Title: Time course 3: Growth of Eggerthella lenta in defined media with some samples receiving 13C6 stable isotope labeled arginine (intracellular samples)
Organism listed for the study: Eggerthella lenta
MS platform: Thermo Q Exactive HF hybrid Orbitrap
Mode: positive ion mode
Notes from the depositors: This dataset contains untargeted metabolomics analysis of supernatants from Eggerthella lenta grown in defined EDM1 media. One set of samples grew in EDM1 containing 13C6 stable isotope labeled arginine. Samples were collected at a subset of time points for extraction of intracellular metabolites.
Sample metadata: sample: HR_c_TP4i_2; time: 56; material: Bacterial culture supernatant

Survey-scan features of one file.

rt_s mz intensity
114 121.7176 4.7e4
114 156.1497 4.2e4
115 123.0938 3.2e5
115 196.1594 2.1e5
115 214.9721 1.5e5
115 122.4768 6.4e4
115 401.2618 4.5e4
115 432.2383 4.4e4
116 246.1523 5.6e5
116 432.2809 1.9e5
116 505.7495 4.6e4
116 219.0481 4.6e4
116 125.0904 4.5e4
116 164.1071 4.0e4
116 214.9774 9.0e4
116 97.9649 5.5e4
117 230.2480 6.0e5
117 214.1155 1.4e5
117 180.1018 1.2e5
117 213.9752 4.7e4
117 173.1283 4.6e4
118 60.0446 5.5e5
118 215.1053 1.1e5
118 140.9667 6.9e4
118 105.0700 4.5e4
119 214.1478 3.3e5
119 227.1754 2.2e5
119 208.1542 7.8e4
119 196.2207 7.4e4
119 190.1231 6.1e4
119 228.0082 5.2e4
119 212.1650 5.0e4
119 97.9726 4.6e4
119 227.2197 4.3e4
119 237.2323 4.2e4
119 106.0499 4.1e4
119 100.9321 3.1e5
119 182.9757 2.1e5
119 329.3166 1.7e5
119 304.8920 1.0e5
119 99.9693 8.9e4
119 220.1704 8.4e4
119 183.0311 7.2e4
119 146.9875 6.0e4
119 337.1211 5.8e4
119 177.9802 4.9e4
119 109.0225 4.4e4
120 214.1123 2.8e5
120 214.0637 1.6e5
120 184.9894 1.4e5
120 476.3072 1.0e5
120 182.9977 1.0e5
120 182.9700 9.4e4
120 196.1836 8.4e4
120 140.9668 7.1e4
120 196.1889 6.9e4
120 183.0032 6.1e4
120 220.1327 4.4e4
120 330.3007 7.1e4
120 78.0422 5.3e4
120 144.9717 4.7e4
120 438.3792 4.2e4
121 125.0905 3.9e4
121 169.0761 4.5e4
122 217.0980 6.6e4
122 232.1370 6.2e4
122 74.1085 5.5e4
122 76.0394 5.2e4
122 145.0144 4.7e4
122 183.9621 4.5e4
122 214.1445 2.1e5
122 214.1193 1.1e5
122 363.7901 9.1e4
122 342.3369 7.1e4
124 200.9791 1.7e5
124 103.9578 4.0e4
124 214.0477 8.1e4
124 214.1283 7.9e4
124 214.0565 6.5e4
125 220.0646 6.3e4
125 520.3332 6.1e4
125 141.1025 4.3e4
125 201.9761 5.4e5
125 305.2884 4.1e5
125 130.9666 3.9e5
125 176.9597 3.6e5
125 197.9801 3.2e5
125 316.9030 2.5e5
125 276.8972 2.3e5
125 258.8861 2.1e5
125 404.8167 1.2e5
125 275.8765 1.2e5
125 198.9789 1.2e5
125 160.0430 9.6e4
125 197.1681 9.6e4
125 156.9537 8.0e4
125 153.9827 7.6e4
125 204.1052 5.4e4
125 298.9162 5.4e4
125 157.9522 5.3e4
125 194.1594 5.0e4
126 297.9176 1.5e5
126 241.0025 1.5e5
126 169.9775 1.3e5
126 144.9769 1.0e5
126 314.3059 9.8e4
127 214.0607 9.7e4
127 400.3429 6.2e4
127 432.2384 4.6e4
127 260.8870 4.4e4
127 119.0714 4.1e4
128 302.2694 3.5e5
128 214.1448 2.8e5
128 196.1804 2.4e5
128 214.1156 1.1e5
128 127.0868 5.5e4
128 97.9727 5.2e4
128 306.2913 4.5e4
128 86.0601 2.1e5
128 85.0761 1.7e5
128 106.0864 9.2e4
129 110.5218 5.3e4
129 302.9162 4.0e4
129 145.0973 5.1e5
129 182.1906 1.9e5
129 134.0813 1.8e5
129 103.0867 1.3e5
129 148.0970 9.5e4
129 214.0542 7.2e4
129 231.1302 6.3e4
129 212.1650 4.9e4
129 219.0483 4.9e4
129 178.0355 4.6e4
129 314.0144 4.5e4
129 248.8629 4.2e4
130 274.2743 3.0e5
130 182.9760 2.1e5
130 144.9755 1.3e5
130 369.3843 9.2e4
130 214.1206 7.4e4
130 154.1228 7.0e4
130 140.9667 5.9e4
130 159.1494 4.8e4
130 180.1501 4.7e4
130 206.0669 4.2e4
130 214.9724 1.5e5
130 144.9888 1.1e5
130 197.1677 9.2e4
130 100.0394 4.5e4
131 213.2123 1.4e5
132 74.0602 1.7e5
132 407.8237 6.5e4
132 78.0423 5.7e4
132 285.2900 5.1e4
132 394.3527 5.0e4
132 106.0500 4.0e4
132 214.0592 1.2e5
132 141.9893 7.1e4
132 111.0554 5.7e4
132 110.0602 4.6e4
132 218.1218 4.0e4
134 196.1542 9.3e4
134 182.9721 8.2e4
134 366.7984 6.5e4
134 183.0018 6.2e4
134 89.1074 5.7e4
134 331.9161 5.4e4
134 214.2049 5.0e4
135 214.1090 3.4e5
135 198.1769 3.2e5
135 182.9763 2.1e5
135 182.9777 2.0e5
135 124.0758 1.1e5
135 345.0364 6.4e4
135 200.2371 4.8e4
135 460.2697 4.4e4
135 214.0328 3.2e5
135 100.9321 2.8e5
135 316.3212 1.3e5
135 99.0138 8.0e4
135 99.9692 7.7e4
135 435.8200 7.6e4
135 140.9668 7.4e4
135 182.9397 7.4e4
135 233.1219 6.8e4
135 196.1498 6.2e4
135 217.0979 6.0e4
135 74.0848 5.5e4
135 434.8220 4.6e4
135 146.0966 4.2e4
135 308.9995 4.0e4
136 245.2668 1.3e5
136 144.9882 1.2e5
136 117.9596 7.0e4
136 90.5071 5.6e4
136 214.0548 7.3e4
137 198.1768 2.3e5
137 214.1157 1.4e5
137 108.5176 8.3e4
137 277.8604 5.5e4
